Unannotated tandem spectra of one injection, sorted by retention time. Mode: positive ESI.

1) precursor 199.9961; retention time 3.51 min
79.909 15
84.959 9
95.065 17
119.087 10
124.999 13
129.075 10
145.101 9
157.063 13
158.003 11
158.973 19
159.117 22
174.934 12
174.984 25
175.978 10
176.013 58
176.978 77
178.977 11
181.987 10
184.085 8
194.985 21
196.831 14
199.996 100

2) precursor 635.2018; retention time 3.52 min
207.070 16
309.118 19
337.105 17
345.135 14
350.153 16
368.167 66
368.670 25
369.173 18
371.153 14
389.153 21
407.153 19
422.161 14
449.169 19
467.169 20
485.186 85
486.186 18
589.206 22
603.524 16
607.211 45
617.203 29
632.206 20
635.204 100

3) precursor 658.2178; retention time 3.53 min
371.157 9
389.163 14
395.160 5
407.174 5
415.146 8
423.183 8
449.161 6
467.176 18
485.185 45
486.187 12
493.176 10
503.191 7
563.216 6
589.192 30
590.198 6
591.203 5
607.204 14
617.200 15
618.199 6
635.202 100
636.207 27
637.204 9

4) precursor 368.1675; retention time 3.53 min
81.068 14
107.083 12
109.065 11
129.070 11
146.997 11
207.067 19
226.073 11
230.009 14
242.056 11
272.143 13
277.070 12
278.184 11
287.088 17
288.069 16
310.918 12
324.096 15
329.070 12
335.158 12
340.925 12
350.658 23
361.166 13
368.164 100

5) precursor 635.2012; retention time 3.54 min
242.068 14
243.088 20
273.115 14
337.102 18
371.157 14
387.143 14
389.157 28
431.158 13
433.155 14
437.162 23
449.170 32
467.174 26
485.179 51
486.185 17
493.161 14
555.257 19
563.204 13
589.191 32
590.211 23
607.205 26
608.214 23
635.206 100

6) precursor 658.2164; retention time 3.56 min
275.093 14
327.159 9
389.165 15
415.149 10
449.170 15
467.174 30
468.174 11
483.192 9
485.185 75
486.185 31
493.169 10
502.184 9
503.198 9
563.178 16
589.192 30
590.198 10
617.182 28
618.198 11
635.197 100
636.204 58
637.197 9
653.211 11

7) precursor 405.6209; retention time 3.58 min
105.032 10
119.047 13
147.041 17
170.997 14
175.039 82
201.011 9
207.067 100
208.065 20
219.019 25
224.114 15
225.111 9
237.032 16
273.030 13
279.041 32
280.069 15
294.064 37
298.071 15
300.899 10
334.095 9
335.051 11
347.836 9
390.081 12

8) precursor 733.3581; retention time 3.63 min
169.137 20
197.126 22
207.061 12
224.108 21
242.119 16
312.123 17
322.143 9
354.655 28
360.191 13
376.669 59
377.174 33
500.256 11
518.262 11
664.342 32
665.343 13
692.339 100
693.345 40
696.374 19
708.367 37
714.386 78
715.390 19
733.355 87

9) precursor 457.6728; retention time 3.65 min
130.064 14
137.058 3
170.058 5
203.074 4
233.130 3
249.069 3
250.111 3
250.949 3
309.024 3
314.104 3
354.656 3
361.138 3
389.659 4
393.676 3
399.659 6
408.672 3
412.670 6
435.692 5
447.182 3
448.671 3
456.141 8
457.672 100

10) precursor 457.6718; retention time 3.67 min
130.066 11
145.060 4
163.076 4
170.065 6
171.088 4
192.189 5
215.021 4
230.058 5
283.072 4
287.108 4
313.297 4
348.653 5
373.167 4
389.054 4
396.011 4
401.203 5
407.950 4
422.177 9
431.078 4
455.133 6
455.661 4
457.672 100

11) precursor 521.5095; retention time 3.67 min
219.021 24
274.068 17
340.897 20
356.115 13
395.486 19
426.780 13
431.326 14
444.391 12
453.474 12
454.941 12
459.883 14
470.659 15
475.530 13
480.017 15
484.652 12
484.857 13
493.162 14
498.490 34
498.993 22
507.497 100
507.999 22
510.007 14

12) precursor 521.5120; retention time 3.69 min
85.027 4
131.045 5
146.060 5
176.068 7
200.067 5
215.091 6
224.106 17
226.087 11
230.095 5
256.133 100
257.134 20
274.143 21
297.039 5
386.084 5
436.135 6
456.029 5
498.494 19
499.008 8
499.050 5
507.499 18
507.992 12
519.003 8

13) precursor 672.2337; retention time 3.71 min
377.178 11
395.190 17
413.201 19
439.182 14
457.188 23
458.196 14
463.182 10
471.207 11
479.179 10
481.191 22
499.197 23
507.166 13
525.174 17
543.185 17
545.206 42
546.207 16
585.201 19
603.203 12
621.226 15
631.207 25
649.219 100
650.221 41

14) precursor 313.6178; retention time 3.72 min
98.975 39
116.985 47
149.061 100
157.100 29
176.021 18
185.094 22
198.095 25
202.096 25
208.998 19
209.093 20
210.100 32
215.068 24
229.097 45
236.108 20
238.106 18
250.103 62
254.090 27
259.106 39
263.091 34
272.096 50
302.110 18
305.120 18

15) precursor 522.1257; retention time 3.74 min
231.053 10
256.135 3
274.070 100
275.074 21
507.497 5
522.124 60

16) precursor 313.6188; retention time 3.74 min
149.059 100
177.080 14
180.100 16
183.093 11
194.077 13
207.070 12
215.081 16
218.064 12
228.135 11
229.096 27
232.096 17
240.188 13
241.097 23
248.936 12
249.098 19
250.105 20
257.092 13
261.102 26
263.094 19
268.121 14
278.936 12
295.065 13

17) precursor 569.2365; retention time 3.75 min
173.090 14
218.951 17
256.020 16
258.072 16
303.073 17
313.071 16
333.975 14
335.105 18
337.105 28
374.894 15
401.049 16
417.182 16
460.972 15
465.226 86
466.230 85
507.238 30
508.241 24
523.132 21
557.227 17
558.234 15
567.345 36
569.235 100

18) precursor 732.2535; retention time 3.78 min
377.183 18
395.196 20
409.206 21
413.206 31
419.184 17
437.198 20
455.209 23
457.186 48
471.203 26
481.194 31
499.204 45
517.203 19
525.177 21
619.252 20
621.233 18
647.237 18
663.233 99
664.242 58
665.242 17
681.245 100
682.247 27
709.235 17

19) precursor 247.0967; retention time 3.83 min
86.031 4
93.066 4
105.021 5
115.053 4
116.061 6
129.065 5
131.048 38
132.052 4
133.007 6
135.005 4
135.993 5
159.041 4
189.053 100
190.058 7
192.038 4
198.856 5
199.071 5
209.065 6
213.939 6
224.074 4
232.928 5
247.100 71

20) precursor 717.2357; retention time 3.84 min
175.040 5
176.072 7
207.067 15
232.068 4
237.030 4
239.173 3
261.058 3
319.098 3
425.751 4
450.092 3
480.162 4
485.310 5
494.219 4
553.148 4
568.172 4
593.933 3
624.514 3
661.401 6
712.894 5
714.386 3
715.317 3
717.239 100

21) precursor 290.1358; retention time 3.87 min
83.090 6
112.086 7
130.063 27
134.064 8
142.056 12
161.072 24
162.933 6
169.035 6
175.131 6
198.093 6
203.072 21
204.072 7
212.046 8
230.046 18
233.110 33
245.081 100
246.090 9
258.038 14
263.105 6
273.063 24
274.054 7
288.088 26

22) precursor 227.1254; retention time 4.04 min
145.067 5
147.042 11
157.057 4
158.076 5
164.993 6
174.057 6
175.039 23
178.999 5
184.971 18
186.963 7
189.061 5
200.045 5
202.984 10
203.121 7
207.033 6
207.984 6
208.042 5
211.042 5
212.949 6
213.030 5
213.053 11
227.125 100

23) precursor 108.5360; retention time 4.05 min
77.999 34
86.006 26
87.005 100
96.010 31
99.099 27
105.014 26

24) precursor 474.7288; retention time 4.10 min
173.053 5
267.144 6
295.185 6
310.954 4
312.081 5
341.159 7
355.155 6
358.680 5
375.416 5
377.152 5
403.202 6
410.022 5
411.204 7
411.713 5
416.361 5
450.176 5
451.718 8
460.727 7
465.722 27
466.224 8
473.207 5
474.730 100

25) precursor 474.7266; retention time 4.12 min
170.056 3
218.115 3
238.103 3
266.115 4
270.077 3
293.157 4
314.108 3
319.121 3
354.168 4
417.207 3
424.703 3
445.099 4
451.731 7
452.231 3
459.709 3
459.724 4
460.721 5
465.727 16
466.224 5
466.725 5
467.729 5
474.731 100

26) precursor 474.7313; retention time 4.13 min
173.032 2
249.073 10
250.078 3
259.093 2
305.122 3
319.120 3
325.133 2
339.132 2
353.152 3
411.190 3
424.212 4
426.197 2
445.732 2
451.728 2
459.726 5
460.725 2
461.234 4
461.741 2
465.721 12
466.227 6
466.728 2
474.730 100

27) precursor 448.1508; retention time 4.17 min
140.986 10
144.030 8
170.992 10
171.085 16
189.004 16
201.010 10
219.022 13
247.193 8
261.029 23
279.038 14
280.163 9
323.189 8
324.123 21
387.138 9
396.146 100
397.147 9
397.650 13
405.151 11
405.659 12
426.153 47
426.655 23
435.155 8

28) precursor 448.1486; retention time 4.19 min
81.073 10
90.964 8
95.050 20
158.994 14
199.147 12
226.092 8
227.156 9
237.031 10
248.980 10
250.939 12
252.111 15
261.031 12
279.036 12
283.136 9
315.123 28
324.113 9
368.676 11
396.148 100
426.150 71
426.666 25
428.150 15
445.220 9

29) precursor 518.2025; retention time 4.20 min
105.032 25
106.035 4
150.068 3
175.987 3
187.059 3
224.107 100
225.113 22
242.117 50
243.120 12
274.072 3
360.005 3
387.856 3
465.713 4
476.474 3
476.916 3
498.490 4
505.143 4
507.489 5
518.201 5

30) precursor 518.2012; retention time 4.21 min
105.033 20
106.038 7
120.986 5
131.084 5
140.081 6
187.078 6
202.108 6
224.107 100
225.113 11
242.117 62
288.092 6
310.910 6
395.257 5
419.974 6
429.684 6
474.015 5
479.064 7
507.503 9
507.999 5
509.997 5
516.097 5
516.171 9

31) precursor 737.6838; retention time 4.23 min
203.068 26
229.093 15
273.062 44
274.068 13
281.083 26
288.086 100
289.096 19
315.072 15
320.039 14
337.006 13
362.058 24
369.061 12
380.064 30
421.121 18
433.157 13
515.723 16
521.629 13
566.094 15
613.116 49
654.116 15
734.305 21
735.316 14

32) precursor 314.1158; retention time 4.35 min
84.958 18
149.059 100
150.060 12
157.106 11
158.993 11
161.049 19
165.006 13
182.055 17
184.012 16
211.151 11
233.128 12
239.062 14
242.946 15
260.099 13
266.074 13
267.002 11
269.117 11
274.934 13
276.923 15
289.926 14
291.970 13
301.119 14

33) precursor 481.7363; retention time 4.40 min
135.122 5
222.070 6
262.122 4
290.125 8
290.153 5
296.122 7
301.939 5
302.867 5
326.134 5
328.287 5
341.125 6
357.172 5
358.176 4
360.160 5
371.663 4
386.144 6
393.198 4
402.215 5
452.168 6
472.732 20
473.227 8
481.739 100

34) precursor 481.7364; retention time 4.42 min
157.070 7
165.071 6
182.132 7
251.068 9
273.053 7
274.890 7
311.079 6
312.151 6
325.136 7
355.131 7
363.081 11
376.978 6
391.853 8
412.910 7
459.002 7
460.662 8
464.199 9
467.240 10
472.737 16
474.728 7
475.372 9
481.735 100

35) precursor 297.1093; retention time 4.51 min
86.097 4
105.046 6
105.069 4
135.118 6
163.037 4
176.945 5
180.057 6
184.088 5
190.170 6
194.082 6
198.000 4
231.930 6
250.938 5
255.008 5
256.006 6
256.163 4
261.074 6
281.029 4
290.111 6
291.098 6
295.144 4
297.110 100

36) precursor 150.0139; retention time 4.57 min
105.031 7
116.984 12
128.025 22
144.082 7
146.033 16
150.014 100

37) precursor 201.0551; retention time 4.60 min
105.068 13
108.040 12
131.079 19
145.063 19
147.117 28
148.086 20
150.086 13
155.094 18
156.022 13
158.066 21
158.971 34
160.088 14
169.034 100
172.085 14
176.979 79
178.039 100
178.996 16
185.093 27
187.049 16
192.066 15
194.989 18
201.058 81

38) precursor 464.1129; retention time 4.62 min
156.083 5
157.058 5
169.061 4
203.186 4
245.258 4
299.118 4
305.049 5
319.174 4
359.944 6
365.049 5
385.146 6
386.905 4
391.178 6
404.092 5
413.112 4
420.082 7
432.091 25
433.098 9
434.097 6
439.398 4
447.121 11
464.115 100

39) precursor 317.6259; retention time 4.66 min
148.050 8
191.071 9
208.095 13
213.087 9
216.114 9
221.081 12
221.104 14
225.110 9
229.094 14
230.105 8
231.098 11
234.090 15
238.104 22
239.106 8
243.100 16
252.102 27
253.095 10
269.103 8
274.097 9
283.103 100
295.112 24
306.122 8

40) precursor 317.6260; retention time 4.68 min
191.089 21
199.089 15
203.099 13
209.045 14
213.083 13
215.098 18
225.088 18
229.094 23
231.099 13
233.107 13
234.093 21
238.101 43
247.106 19
252.104 41
253.088 21
262.111 17
269.094 13
273.076 13
282.097 16
283.104 100
284.111 19
295.109 29

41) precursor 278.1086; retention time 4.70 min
84.967 11
91.055 9
114.060 9
121.030 27
149.047 9
166.051 100
177.010 13
213.923 14
216.968 13
221.032 11
221.083 9
223.098 9
227.050 10
229.088 15
234.008 9
234.075 12
251.071 9
254.888 12
256.964 9
266.076 12
268.118 22
278.106 63

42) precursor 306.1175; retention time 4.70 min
98.974 8
134.060 100
175.087 9
181.020 8
198.127 17
199.134 16
213.054 11
215.113 13
254.047 10
254.867 8
257.058 11
259.102 16
269.927 9
270.038 8
277.075 8
278.104 13
282.062 12
289.273 9
290.075 13
292.090 13
295.057 9
304.055 8

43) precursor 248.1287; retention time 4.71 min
115.053 19
152.062 19
155.084 27
161.039 33
162.056 17
167.030 15
171.080 18
175.040 42
175.070 27
176.070 20
183.077 35
185.067 18
190.088 34
198.090 20
200.080 22
211.079 25
213.054 18
215.106 27
229.085 28
230.095 43
231.120 38
248.127 100

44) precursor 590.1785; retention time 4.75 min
229.085 25
248.058 21
257.066 31
261.864 8
266.074 51
266.276 9
267.078 8
268.063 9
275.078 77
284.076 14
285.032 7
303.055 22
362.099 46
363.099 9
365.040 8
371.103 100
372.109 12
380.117 7
476.140 49
477.154 8
588.199 8
590.177 9

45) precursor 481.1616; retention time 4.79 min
147.046 4
175.039 10
231.106 4
232.104 4
240.097 3
244.063 3
251.068 29
252.070 5
253.084 100
254.087 13
268.082 4
365.125 5
374.125 3

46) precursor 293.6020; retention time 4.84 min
107.069 18
113.967 16
114.970 13
133.069 12
148.992 15
152.029 15
165.090 13
169.068 13
194.067 14
197.096 15
205.059 13
206.082 14
208.056 17
244.268 13
246.090 17
251.095 23
255.109 14
269.096 13
273.086 23
281.114 22
281.998 13
282.092 100

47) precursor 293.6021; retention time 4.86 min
147.097 17
151.078 29
167.079 18
182.065 18
189.164 18
190.094 19
193.085 16
198.071 17
204.119 16
207.082 17
219.787 18
223.034 21
235.136 23
239.155 18
246.091 21
251.068 23
269.080 31
273.087 18
281.108 23
282.096 100
289.017 17
291.105 26

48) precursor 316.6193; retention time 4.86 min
95.013 4
143.085 4
149.059 8
157.103 3
165.071 4
184.064 4
191.073 3
199.075 4
200.074 5
216.084 4
228.071 4
246.082 5
251.094 17
268.090 4
273.092 12
273.148 4
282.094 100
283.094 11
285.076 4
285.101 8
294.105 30
305.109 10

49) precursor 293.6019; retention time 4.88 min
129.065 19
133.098 20
161.044 19
170.067 23
173.093 23
184.086 43
185.072 21
202.098 57
213.081 22
215.112 51
227.095 24
229.083 43
229.120 21
230.118 23
233.121 28
234.118 25
237.140 20
251.062 32
251.095 26
260.132 22
269.079 27
282.089 100

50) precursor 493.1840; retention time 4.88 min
120.083 10
197.137 11
200.110 9
214.093 9
244.030 11
250.160 8
267.098 13
269.188 9
283.094 8
320.182 8
338.895 8
347.089 10
361.105 10
362.108 13
362.985 8
395.121 10
397.211 9
414.497 9
459.475 13
470.343 8
473.380 8
493.183 100

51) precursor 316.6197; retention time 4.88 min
139.011 4
149.060 24
150.063 13
159.014 5
159.063 5
167.092 4
216.101 5
219.069 5
229.083 6
246.082 6
260.099 6
268.097 6
272.107 7
273.084 5
280.144 4
282.094 100
283.102 9
284.792 5
285.105 6
291.097 11
294.099 12
305.115 7

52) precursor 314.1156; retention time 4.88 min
133.063 11
149.061 68
181.055 11
216.090 13
218.070 10
224.087 22
226.062 11
244.106 16
247.108 14
253.045 12
266.081 14
267.827 13
268.097 9
269.063 13
273.092 10
275.075 12
282.092 100
291.101 13
291.912 15
294.103 15
305.128 10
310.108 11

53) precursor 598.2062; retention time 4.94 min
173.017 25
197.143 16
224.102 20
273.065 17
275.170 16
276.032 16
280.121 25
281.084 26
304.169 17
337.113 20
351.839 16
394.080 27
471.896 23
509.997 17
526.157 76
527.122 23
527.157 22
536.150 17
547.718 16
592.199 16
596.226 17
598.203 100

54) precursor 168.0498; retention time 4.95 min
84.959 63
102.968 8
125.078 6
125.986 29
143.998 79
151.098 14
154.040 7
156.086 6
161.969 6
162.008 100
163.964 3

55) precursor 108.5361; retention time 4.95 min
77.997 20
87.014 32
88.957 20
96.010 100

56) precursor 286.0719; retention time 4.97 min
134.043 8
135.085 11
175.039 8
183.227 14
187.062 8
213.040 18
214.048 12
225.052 8
230.067 8
240.079 8
244.060 14
252.926 11
258.069 9
262.941 12
270.918 19
271.047 9
272.061 14
273.066 59
273.122 11
276.080 10
276.110 10
286.071 100

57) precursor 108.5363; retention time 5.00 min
96.011 85
98.016 100
105.011 68

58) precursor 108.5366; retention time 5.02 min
78.005 60
86.998 100
96.082 56
97.027 48
99.016 40

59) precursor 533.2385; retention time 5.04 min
132.054 12
157.103 15
161.061 31
189.055 18
201.091 13
205.050 14
225.092 13
249.113 19
325.098 17
345.191 21
367.189 12
369.210 14
395.197 13
411.220 29
412.223 15
431.221 23
437.196 13
455.209 33
473.232 13
515.213 13
515.230 14
533.244 100

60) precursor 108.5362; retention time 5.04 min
87.003 100
88.008 43
96.010 41

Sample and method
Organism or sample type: Citrus sinensis
Acquired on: maXis 4G
Preparation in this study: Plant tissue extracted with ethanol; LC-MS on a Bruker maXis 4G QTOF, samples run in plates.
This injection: strain: Parson Brown; hlb disease rating: 1; health: Survivor; material: Roots; genotype: rootstock: Sour Orange
Title: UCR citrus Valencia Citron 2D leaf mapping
